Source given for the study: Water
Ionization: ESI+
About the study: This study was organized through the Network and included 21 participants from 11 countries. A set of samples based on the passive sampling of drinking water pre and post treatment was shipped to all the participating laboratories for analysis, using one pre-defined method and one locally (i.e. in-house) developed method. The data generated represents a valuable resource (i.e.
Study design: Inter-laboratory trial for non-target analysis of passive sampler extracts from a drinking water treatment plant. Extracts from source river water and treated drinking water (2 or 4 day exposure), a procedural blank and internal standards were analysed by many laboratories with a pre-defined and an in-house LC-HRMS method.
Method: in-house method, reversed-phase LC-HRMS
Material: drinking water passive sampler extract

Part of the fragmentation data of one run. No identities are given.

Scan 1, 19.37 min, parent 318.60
# Mass|rel. int. [%]
105.069|100
119.083|81
133.097|67
143.085|80
145.100|69
147.079|65
157.098|74
159.079|78
169.100|60
171.118|62
173.094|71
189.092|67
195.112|61
199.111|81

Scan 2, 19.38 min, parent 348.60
# Mass|rel. int. [%]
109.064|88
119.083|85
123.080|84
133.100|74
135.077|85
135.081|84
145.097|75
145.100|92
157.100|97
159.114|100
171.116|82
173.094|96
187.111|85
189.088|75

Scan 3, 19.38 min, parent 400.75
# Mass|rel. int. [%]
107.083|87
109.064|87
123.078|93
135.079|100
145.100|83
147.077|82
161.093|89
173.096|87
189.088|86
201.091|82
375.174|82
389.189|90
391.181|90
399.173|89

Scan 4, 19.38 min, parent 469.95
# Mass|rel. int. [%]
433.188|67
435.212|71
437.200|75
441.187|69
443.188|84
445.192|77
445.221|66
447.164|68
447.190|68
451.180|72
455.182|97
457.197|67
459.201|100
461.207|89

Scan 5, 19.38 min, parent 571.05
# Mass|rel. int. [%]
513.250|70
515.227|68
515.236|73
517.223|100
519.192|76
527.184|68
527.204|83
529.243|71
531.218|67
537.257|70
543.215|69
545.220|74
549.246|84
555.224|72

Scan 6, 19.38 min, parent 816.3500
# Mass|rel. int. [%]
651.296|35
654.349|34
657.254|30
677.300|29
707.438|62
707.461|65
708.454|49
743.399|37
743.429|100
744.440|43
745.421|52
765.408|67
765.424|38
766.411|38

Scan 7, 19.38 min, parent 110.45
# Mass|rel. int. [%]
51.022|11
55.934|98
56.941|17
57.934|33
58.064|100
59.072|38
59.929|13
62.929|13
65.038|13
72.937|40
77.037|25
79.052|15
81.936|90
91.053|24

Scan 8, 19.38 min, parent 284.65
# Mass|rel. int. [%]
105.067|85
105.070|94
119.085|100
131.082|77
132.064|79
133.099|71
135.077|67
143.083|73
145.099|72
145.102|67
157.097|85
159.111|89
160.060|80
161.093|85

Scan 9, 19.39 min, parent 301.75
# Mass|rel. int. [%]
105.069|100
107.084|80
119.085|85
131.082|65
131.085|69
143.085|83
145.100|79
157.100|87
159.113|69
161.095|86
171.114|94
173.094|87
183.113|68
213.125|69

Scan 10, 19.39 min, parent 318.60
# Mass|rel. int. [%]
105.066|61
105.069|63
107.084|60
119.083|96
143.085|68
147.079|58
157.100|100
171.118|61
173.094|61
183.115|58
189.086|70
211.107|61
310.185|59
315.165|56

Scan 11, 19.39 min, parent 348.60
# Mass|rel. int. [%]
105.067|78
107.086|69
109.062|67
119.085|83
135.077|96
143.081|65
145.099|78
157.098|100
159.081|82
161.095|86
171.116|72
173.094|75
187.107|66
213.125|74

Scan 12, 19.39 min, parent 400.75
# Mass|rel. int. [%]
109.062|72
119.082|100
123.078|72
133.100|78
135.079|76
145.100|84
157.098|71
159.116|72
161.091|85
161.095|75
173.092|74
187.109|70
201.125|70
387.178|74

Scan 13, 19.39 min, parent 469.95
# Mass|rel. int. [%]
435.191|54
435.212|66
439.166|56
441.192|84
443.197|68
445.191|56
447.190|52
447.211|55
449.199|59
453.198|61
455.212|53
457.227|66
459.192|55
461.207|100

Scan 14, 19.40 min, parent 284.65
# Mass|rel. int. [%]
105.067|86
107.083|62
109.062|62
119.085|94
131.083|68
132.063|67
143.083|100
145.097|66
147.079|90
147.116|69
157.098|83
159.077|67
160.058|67
169.102|65

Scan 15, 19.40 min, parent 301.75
# Mass|rel. int. [%]
105.067|77
107.086|72
119.083|100
131.085|84
133.099|70
143.085|79
145.099|94
147.114|70
147.118|75
157.098|73
157.102|71
171.116|73
173.094|95
183.115|80

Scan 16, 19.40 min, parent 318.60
# Mass|rel. int. [%]
105.067|81
119.082|76
123.080|73
143.083|72
145.099|74
145.102|83
157.098|81
159.079|71
161.095|100
180.133|72
187.109|73
189.088|86
211.109|81
315.162|71

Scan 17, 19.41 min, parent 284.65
# Mass|rel. int. [%]
105.067|97
107.083|58
119.082|100
119.086|85
131.084|68
132.061|61
132.064|96
143.083|68
145.099|81
157.100|76
159.116|56
160.058|59
171.112|58
175.111|64

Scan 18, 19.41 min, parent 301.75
# Mass|rel. int. [%]
105.067|83
105.070|98
107.082|87
107.085|76
119.085|100
131.082|91
131.085|93
133.100|91
143.083|83
145.100|93
157.098|91
157.102|96
171.112|71
199.109|70

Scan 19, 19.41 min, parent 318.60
# Mass|rel. int. [%]
105.067|92
107.085|87
109.064|70
119.083|70
119.086|72
145.095|80
154.120|100
154.123|85
171.116|85
180.135|93
180.139|90
183.113|91
189.090|78
315.160|75

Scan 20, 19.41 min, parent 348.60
# Mass|rel. int. [%]
105.067|87
107.083|72
119.085|91
133.100|77
135.077|100
145.099|87
149.093|80
157.100|88
161.093|73
173.092|80
173.096|77
187.109|73
187.113|73
199.109|75

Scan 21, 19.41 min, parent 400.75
# Mass|rel. int. [%]
109.062|71
119.083|67
123.081|80
135.077|100
135.080|83
147.077|70
149.093|66
189.086|72
213.127|63
215.106|66
373.169|67
373.202|79
375.176|63
391.175|82

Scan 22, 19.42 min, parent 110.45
# Mass|rel. int. [%]
55.934|79
56.941|16
57.934|29
58.064|100
59.072|33
59.928|11
62.928|14
65.038|12
72.935|32
77.038|22
79.053|8
80.049|8
81.936|75
91.052|16

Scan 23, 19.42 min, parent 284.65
# Mass|rel. int. [%]
105.067|89
119.082|90
119.085|89
131.087|93
132.061|79
135.077|79
143.081|75
143.085|85
145.097|100
157.097|75
159.116|79
160.058|80
169.100|75
173.094|80

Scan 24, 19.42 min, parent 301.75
# Mass|rel. int. [%]
105.070|74
119.085|100
133.099|93
133.102|65
135.079|65
143.081|75
143.085|83
145.100|74
157.098|85
159.082|66
159.114|95
171.112|80
171.116|87
213.125|70

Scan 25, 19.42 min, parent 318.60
# Mass|rel. int. [%]
105.069|51
119.083|51
135.079|48
143.083|61
147.077|55
154.118|90
154.121|100
157.097|50
157.102|49
180.137|77
180.142|53
189.084|55
189.088|69
315.157|54

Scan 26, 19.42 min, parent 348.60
# Mass|rel. int. [%]
119.083|84
121.063|66
121.100|74
123.078|65
131.084|71
133.099|100
135.079|80
143.083|73
145.100|69
157.098|72
157.104|70
173.092|74
175.111|71
227.106|65

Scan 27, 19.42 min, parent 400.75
# Mass|rel. int. [%]
107.085|67
119.083|72
123.078|78
135.080|84
149.093|66
149.096|66
161.093|100
173.092|71
175.109|73
375.173|75
377.164|67
385.167|86
387.192|76
389.189|68

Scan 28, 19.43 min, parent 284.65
# Mass|rel. int. [%]
105.068|81
105.070|75
119.083|62
121.100|54
129.069|63
131.084|60
132.063|75
143.083|100
145.100|79
147.077|62
157.097|70
157.100|69
160.056|66
169.098|78

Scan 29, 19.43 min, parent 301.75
# Mass|rel. int. [%]
105.069|87
119.085|89
131.084|100
131.087|70
135.077|88
143.085|75
145.099|94
147.077|66
159.079|66
161.092|77
169.096|73
171.114|75
173.090|76
173.094|66

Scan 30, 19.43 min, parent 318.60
# Mass|rel. int. [%]
105.069|50
119.083|60
131.082|52
143.085|49
145.097|48
154.118|79
154.123|100
157.097|74
159.079|47
161.093|53
171.112|63
180.137|93
185.092|48
225.128|49

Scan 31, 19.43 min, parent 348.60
# Mass|rel. int. [%]
107.083|60
109.061|69
109.064|64
119.083|100
133.097|71
135.077|79
145.095|59
145.100|69
157.097|76
161.097|74
169.098|79
171.114|79
173.094|62
187.109|60

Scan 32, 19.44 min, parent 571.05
# Mass|rel. int. [%]
511.229|73
513.234|71
515.207|88
517.204|78
521.286|76
521.296|72
525.233|77
527.201|85
529.204|90
529.233|100
529.256|78
549.193|70
557.227|88
561.221|74

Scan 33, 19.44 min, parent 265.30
# Mass|rel. int. [%]
105.069|67
119.085|46
131.084|44
143.083|49
145.097|48
145.100|54
155.083|48
157.102|56
173.094|44
207.978|93
209.971|58
209.975|100
257.164|46
257.169|43

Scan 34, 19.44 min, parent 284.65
# Mass|rel. int. [%]
105.068|75
119.083|100
131.084|49
132.061|50
132.068|58
133.099|53
143.081|56
143.085|56
143.088|49
145.097|58
145.102|57
155.085|50
157.100|67
171.114|50

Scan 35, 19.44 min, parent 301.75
# Mass|rel. int. [%]
105.066|57
119.082|64
119.085|100
123.078|57
131.082|60
131.085|59
135.079|58
143.081|57
143.087|61
145.099|59
157.095|55
157.099|72
159.076|70
159.116|56

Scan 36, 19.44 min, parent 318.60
# Mass|rel. int. [%]
105.068|53
105.070|57
107.085|64
119.083|51
143.083|52
145.100|49
154.120|78
154.127|50
157.097|62
161.095|63
171.114|61
173.094|51
180.135|100
180.139|75

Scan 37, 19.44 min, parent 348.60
# Mass|rel. int. [%]
107.083|76
119.082|99
119.086|100
123.077|75
133.097|76
135.077|79
143.083|68
145.099|80
157.100|79
187.107|69
187.111|73
197.096|70
199.109|70
213.125|76

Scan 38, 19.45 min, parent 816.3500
# Mass|rel. int. [%]
640.240|34
640.290|35
661.298|30
707.450|41
735.268|33
743.422|100
743.441|48
744.421|32
744.429|43
745.406|33
745.421|33
745.429|31
765.393|45
765.401|45

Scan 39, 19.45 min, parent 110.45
# Mass|rel. int. [%]
51.021|14
55.934|100
56.942|16
57.934|34
58.065|100
59.072|38
59.928|12
62.928|15
65.038|12
72.936|36
77.037|27
79.053|12
81.937|87
91.052|19

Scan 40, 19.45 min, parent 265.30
# Mass|rel. int. [%]
105.069|100
119.082|69
119.085|58
131.084|58
143.083|69
143.087|58
145.099|58
145.102|65
157.097|69
157.100|74
171.114|58
207.980|66
209.975|58
209.979|59

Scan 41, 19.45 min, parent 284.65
# Mass|rel. int. [%]
105.068|75
107.083|76
119.085|88
131.082|95
131.087|60
132.064|73
133.099|63
143.081|78
145.099|100
157.099|86
159.116|66
169.098|80
171.114|60
173.094|81

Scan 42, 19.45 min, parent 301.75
# Mass|rel. int. [%]
105.068|96
119.083|87
133.099|82
143.083|88
143.087|66
145.097|74
145.102|76
157.100|100
159.113|69
161.095|80
169.100|64
171.116|70
173.096|72
199.107|68

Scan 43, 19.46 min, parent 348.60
# Mass|rel. int. [%]
105.068|70
119.082|92
123.078|71
133.099|72
135.076|80
145.099|72
149.097|74
157.099|85
161.093|98
169.102|68
173.094|100
185.096|68
213.125|79
225.126|70

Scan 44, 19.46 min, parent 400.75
# Mass|rel. int. [%]
107.085|89
109.064|88
119.085|100
123.080|93
135.076|88
135.079|79
189.090|79
189.123|81
373.153|80
373.159|86
375.168|82
377.170|85
387.173|79
389.190|86

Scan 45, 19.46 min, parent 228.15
# Mass|rel. int. [%]
91.052|83
105.068|98
115.052|55
119.083|100
128.062|66
129.068|64
131.084|60
133.099|53
137.060|55
142.076|58
143.085|78
145.100|63
157.100|69
212.147|80

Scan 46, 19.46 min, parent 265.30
# Mass|rel. int. [%]
105.069|100
119.083|83
129.068|76
131.085|71
143.083|82
145.097|81
145.102|70
155.083|77
157.099|98
157.102|79
159.116|71
169.098|75
185.096|70
257.164|66

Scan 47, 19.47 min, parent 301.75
# Mass|rel. int. [%]
105.066|66
107.085|71
119.083|100
129.071|67
131.084|67
143.085|93
157.097|68
157.100|98
157.104|74
169.102|79
171.118|88
173.094|83
185.094|72
189.088|74

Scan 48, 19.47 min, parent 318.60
# Mass|rel. int. [%]
105.068|70
107.085|100
109.064|69
119.082|77
143.083|83
145.097|90
145.100|85
155.083|65
157.099|80
159.081|65
159.114|73
163.110|64
187.111|66
315.167|65

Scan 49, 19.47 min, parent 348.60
# Mass|rel. int. [%]
105.069|83
107.083|78
109.065|78
119.082|100
119.085|82
121.099|86
123.081|80
135.081|84
145.099|91
149.093|81
157.099|92
171.114|78
173.096|78
183.115|85

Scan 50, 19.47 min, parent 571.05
# Mass|rel. int. [%]
513.202|42
513.208|47
515.214|42
515.220|38
517.230|39
521.283|100
521.293|79
522.290|37
527.227|37
529.204|38
529.227|36
543.258|45
545.207|37
545.223|37

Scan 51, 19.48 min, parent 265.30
# Mass|rel. int. [%]
91.052|58
105.069|88
119.080|64
119.083|100
131.082|67
131.087|65
133.100|57
143.085|100
145.099|74
157.098|90
159.113|63
169.098|57
171.114|70
173.096|66

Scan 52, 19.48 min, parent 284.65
# Mass|rel. int. [%]
105.069|86
119.083|82
119.086|74
131.084|85
132.063|89
132.066|96
133.097|72
143.083|98
145.100|90
147.077|94
157.100|100
159.114|65
160.058|76
171.114|67

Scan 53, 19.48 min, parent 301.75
# Mass|rel. int. [%]
105.067|92
107.083|81
109.064|71
119.083|86
119.088|71
143.083|73
145.095|74
145.099|69
145.102|66
157.100|100
159.113|67
171.114|67
173.094|90
199.109|71

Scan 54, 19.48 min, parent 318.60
# Mass|rel. int. [%]
105.069|78
119.085|100
131.085|82
145.097|83
159.116|72
161.095|77
169.102|74
171.116|75
173.090|95
175.108|75
183.113|70
195.116|70
225.124|72
315.165|73

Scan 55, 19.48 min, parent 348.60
# Mass|rel. int. [%]
105.069|90
107.085|74
119.083|100
121.100|82
135.079|72
145.099|84
157.098|85
171.114|81
173.092|78
187.111|74
225.124|76
331.205|89
331.215|98
345.174|74

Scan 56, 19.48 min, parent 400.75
# Mass|rel. int. [%]
135.077|99
135.080|95
149.095|79
151.074|81
159.077|85
173.094|100
189.090|81
373.167|80
373.186|81
379.192|83
387.165|82
387.181|81
389.162|83
391.178|84

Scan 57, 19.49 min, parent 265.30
# Mass|rel. int. [%]
105.067|100
107.086|65
119.082|76
119.085|92
129.066|62
131.084|86
143.083|97
145.099|94
155.083|67
157.100|88
159.116|66
169.098|66
169.102|71
171.116|72

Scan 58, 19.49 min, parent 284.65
# Mass|rel. int. [%]
105.066|82
105.069|92
107.082|61
119.085|93
132.063|100
132.067|70
133.100|63
145.097|77
145.100|81
155.081|65
157.100|88
159.111|65
189.090|66
199.111|61

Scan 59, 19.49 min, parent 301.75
# Mass|rel. int. [%]
105.067|63
107.085|60
119.083|100
135.077|68
143.083|76
145.097|61
147.079|59
155.083|71
157.102|82
159.114|69
169.102|59
171.114|67
173.096|62
185.094|62

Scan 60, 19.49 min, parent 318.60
# Mass|rel. int. [%]
105.067|72
105.070|81
107.085|85
119.083|100
135.079|70
143.083|83
145.097|70
157.097|96
161.093|92
169.098|74
197.131|78
225.126|85
225.130|73
243.137|79

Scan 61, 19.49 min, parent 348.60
# Mass|rel. int. [%]
107.083|100
119.083|83
123.077|66
123.080|66
133.099|68
135.080|65
145.099|73
157.100|70
159.116|67
177.088|72
195.114|69
199.109|81
213.125|70
331.213|75

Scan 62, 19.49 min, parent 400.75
# Mass|rel. int. [%]
107.083|77
123.077|83
135.077|100
147.079|77
161.093|85
173.094|81
175.113|75
187.109|90
189.088|74
199.111|88
373.161|86
375.179|75
381.202|89
387.181|76

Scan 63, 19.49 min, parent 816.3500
# Mass|rel. int. [%]
654.331|48
654.341|61
707.427|43
707.435|56
707.449|93
707.461|53
708.447|45
708.458|49
743.414|100
743.425|98
744.421|42
744.429|62
745.429|48
765.404|44

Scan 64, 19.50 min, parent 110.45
# Mass|rel. int. [%]
51.022|10
55.053|10
55.934|81
56.941|14
57.934|32
58.064|100
59.072|31
62.926|11
62.929|12
72.935|36
77.037|26
79.053|11
81.937|77
91.052|24

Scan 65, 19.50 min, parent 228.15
# Mass|rel. int. [%]
70.036|13
76.091|20
91.053|7
101.085|7
102.093|14
105.006|26
107.002|8
134.149|47
137.062|38
139.060|10
176.170|7
212.147|100
213.146|6
214.143|29

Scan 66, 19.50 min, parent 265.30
# Mass|rel. int. [%]
105.066|61
105.069|80
119.085|92
129.068|56
131.084|76
143.085|100
145.100|77
157.099|72
157.102|67
159.114|57
169.098|61
169.102|56
173.092|61
257.164|55

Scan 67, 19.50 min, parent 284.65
# Mass|rel. int. [%]
105.068|100
119.082|88
119.085|92
131.082|69
131.085|82
132.063|75
132.066|72
133.099|69
133.102|84
143.085|84
145.100|72
145.104|68
157.099|90
161.093|69

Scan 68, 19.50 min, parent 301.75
# Mass|rel. int. [%]
105.068|100
107.083|70
109.062|68
119.083|98
121.060|75
131.085|65
133.099|80
145.095|66
149.093|69
157.100|97
171.116|68
183.115|71
185.094|64
187.107|81

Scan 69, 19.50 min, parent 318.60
# Mass|rel. int. [%]
119.082|79
119.085|73
131.084|81
135.077|77
145.100|90
157.100|72
159.116|100
173.094|66
183.117|78
187.115|63
211.111|75
225.126|61
313.179|65
315.152|64

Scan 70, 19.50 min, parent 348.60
# Mass|rel. int. [%]
105.066|88
119.085|100
123.078|71
133.099|79
135.077|76
143.083|70
145.099|91
145.104|71
157.099|90
157.102|88
161.093|86
171.116|83
173.096|84
213.127|73

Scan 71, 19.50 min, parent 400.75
# Mass|rel. int. [%]
105.068|72
107.085|83
109.062|77
119.083|75
123.075|83
135.077|85
147.079|80
161.093|89
173.094|72
187.107|71
187.111|73
383.181|80
387.170|70
387.181|100

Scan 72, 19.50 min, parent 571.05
# Mass|rel. int. [%]
485.315|42
515.207|40
517.236|51
517.252|41
521.273|46
521.280|100
521.293|92
521.299|68
523.291|42
527.207|45
533.217|41
535.238|41
540.281|43
547.224|45

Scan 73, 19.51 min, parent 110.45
# Mass|rel. int. [%]
51.022|10
55.934|96
56.941|16
57.934|34
58.064|100
59.072|39
59.929|11
62.928|15
65.038|14
72.934|27
72.937|41
77.038|28
81.937|86
91.053|17

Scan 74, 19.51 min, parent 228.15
# Mass|rel. int. [%]
70.037|13
76.091|19
101.085|7
102.091|14
105.006|29
107.002|8
134.149|41
137.062|38
139.060|11
176.172|6
180.092|5
212.147|100
213.148|5
214.143|26

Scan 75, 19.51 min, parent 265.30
# Mass|rel. int. [%]
105.068|100
107.086|62
119.085|89
129.068|70
131.084|79
133.100|63
135.077|60
143.083|69
145.100|76
155.085|59
157.100|77
169.100|79
171.112|71
173.096|62

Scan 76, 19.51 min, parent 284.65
# Mass|rel. int. [%]
105.066|100
105.069|68
107.085|60
119.083|95
132.064|66
133.099|61
143.083|93
145.099|65
154.121|74
157.097|71
159.114|70
173.092|64
173.096|60
187.109|69

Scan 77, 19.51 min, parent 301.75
# Mass|rel. int. [%]
105.068|85
107.085|91
119.083|100
133.099|83
143.085|86
145.100|94
155.083|76
157.095|93
157.100|77
159.116|80
161.095|79
171.116|74
189.088|78
201.125|83

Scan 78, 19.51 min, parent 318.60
# Mass|rel. int. [%]
107.083|69
119.082|94
131.085|100
143.081|83
145.100|82
145.104|66
157.099|77
159.077|73
159.116|68
171.116|88
173.094|86
183.115|64
315.162|71
315.195|65

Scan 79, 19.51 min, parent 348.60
# Mass|rel. int. [%]
105.069|74
107.083|85
119.085|100
123.078|67
133.100|66
135.077|75
145.099|86
157.095|65
157.099|92
159.114|68
163.072|66
173.094|71
213.127|65
345.164|73

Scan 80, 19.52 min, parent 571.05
# Mass|rel. int. [%]
179.119|36
513.208|48
515.156|39
515.227|42
517.204|41
517.236|38
521.286|100
523.288|42
529.220|48
540.288|42
543.235|36
543.278|37
545.180|48
559.217|37

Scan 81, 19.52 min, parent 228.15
# Mass|rel. int. [%]
69.029|5
70.036|17
76.091|26
101.087|9
102.093|20
105.006|39
107.003|10
134.149|60
137.062|47
139.060|13
176.170|7
180.092|7
212.149|100
214.145|36

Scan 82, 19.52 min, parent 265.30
# Mass|rel. int. [%]
105.068|80
119.085|100
131.084|63
143.083|89
145.095|54
145.100|76
155.083|50
157.098|74
157.102|67
161.095|49
169.100|57
171.114|65
173.092|51
187.111|49

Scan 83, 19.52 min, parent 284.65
# Mass|rel. int. [%]
105.068|66
105.070|83
107.083|72
119.083|69
119.086|60
124.074|62
132.064|77
143.085|84
145.099|76
145.104|60
154.120|70
157.100|67
159.114|74
180.135|100

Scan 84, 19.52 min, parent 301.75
# Mass|rel. int. [%]
105.068|90
107.086|81
131.084|90
143.085|99
145.099|100
157.098|97
157.102|85
169.100|83
171.114|81
173.092|83
173.098|80
181.097|83
183.113|82
299.161|87

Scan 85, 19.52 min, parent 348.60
# Mass|rel. int. [%]
107.083|78
119.082|83
119.085|81
121.063|86
133.100|76
135.079|79
143.085|91
145.099|100
147.079|95
157.100|83
159.116|80
161.097|85
199.113|80
213.127|77

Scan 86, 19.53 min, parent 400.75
# Mass|rel. int. [%]
119.083|74
123.077|80
123.080|79
135.077|81
149.095|77
157.100|81
173.098|80
175.108|88
187.109|77
189.086|77
227.102|75
373.167|75
377.164|77
387.176|100

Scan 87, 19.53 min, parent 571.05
# Mass|rel. int. [%]
512.219|56
513.157|55
521.270|54
521.276|100
521.286|80
521.296|63
521.302|55
523.269|51
529.207|60
529.214|52
531.189|62
535.215|64
543.212|62
543.271|53

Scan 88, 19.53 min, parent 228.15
# Mass|rel. int. [%]
69.030|7
70.036|21
76.091|34
101.087|12
102.093|27
105.007|46
107.003|14
134.149|79
137.064|66
139.060|20
176.170|10
180.092|8
212.149|100
214.145|47

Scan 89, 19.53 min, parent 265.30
# Mass|rel. int. [%]
105.069|98
119.083|92
131.085|94
133.099|60
143.083|96
145.099|63
155.087|70
157.098|100
159.077|62
159.116|75
169.098|66
171.114|65
173.092|65
173.096|64

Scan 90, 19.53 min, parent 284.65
# Mass|rel. int. [%]
98.059|51
105.069|67
119.083|76
124.074|65
132.064|58
133.099|62
143.085|53
145.100|58
154.121|94
157.102|52
159.114|61
171.116|54
173.096|55
180.137|100

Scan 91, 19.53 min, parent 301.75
# Mass|rel. int. [%]
105.069|56
107.085|57
119.083|65
131.082|56
131.085|64
143.083|65
145.097|61
145.100|73
147.079|53
155.085|62
157.098|100
159.079|62
171.116|53
195.112|57
